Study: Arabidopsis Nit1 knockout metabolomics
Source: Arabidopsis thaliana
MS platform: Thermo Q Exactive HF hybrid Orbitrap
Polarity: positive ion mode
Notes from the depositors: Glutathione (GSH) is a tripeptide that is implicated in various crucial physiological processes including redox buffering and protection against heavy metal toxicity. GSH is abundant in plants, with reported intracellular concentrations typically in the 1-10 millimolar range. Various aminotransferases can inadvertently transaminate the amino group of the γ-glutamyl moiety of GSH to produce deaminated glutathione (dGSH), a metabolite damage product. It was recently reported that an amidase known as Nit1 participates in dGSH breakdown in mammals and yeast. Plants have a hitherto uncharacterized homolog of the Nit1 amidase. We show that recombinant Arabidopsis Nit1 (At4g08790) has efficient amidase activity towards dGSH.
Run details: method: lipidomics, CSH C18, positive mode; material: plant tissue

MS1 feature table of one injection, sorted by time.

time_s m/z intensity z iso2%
153 234.2220 6.4e5 1 -
153 270.2796 3.7e5 - -
154 421.2544 7.3e5 1 -
154 415.2372 7.3e5 - -
154 483.2250 5.4e5 - -
154 214.0743 4.6e5 - -
155 683.5446 2.2e6 1 12
155 369.2406 5.6e5 1 -
155 337.2932 3.7e5 - -
155 313.2740 2.9e6 1 -
155 745.5153 1.2e6 1 13
155 682.4039 8.1e5 1 -
155 591.2609 6.3e5 1 -
155 735.4865 6.2e5 1 35
155 140.0684 6.0e5 - -
155 239.2371 5.6e5 - -
155 706.5029 5.1e5 1 -
155 802.5235 4.7e5 1 -
155 1064.3461 4.1e5 - -
155 668.9751 3.8e5 2 -
155 691.5307 3.6e5 - -
155 615.2586 3.6e5 - -
156 593.2767 3.1e6 1 7
156 660.4222 3.0e6 1 7
156 214.0340 3.6e5 - -
156 214.1091 3.6e5 - -
156 768.4813 3.5e5 1 -
157 679.4193 3.3e6 1 11
157 674.4641 2.7e6 1 11
157 794.5060 6.4e5 1 -
157 702.4974 4.5e5 1 -
157 695.3929 4.4e5 - -
158 799.4616 2.9e6 1 -
158 801.4763 1.5e6 - -
158 285.2217 9.3e5 1 -
158 639.4043 7.7e5 - -
158 150.3536 5.1e5 - -
158 150.3574 3.3e5 - -
158 806.4592 2.7e6 1 12
158 828.4411 1.1e6 1 11
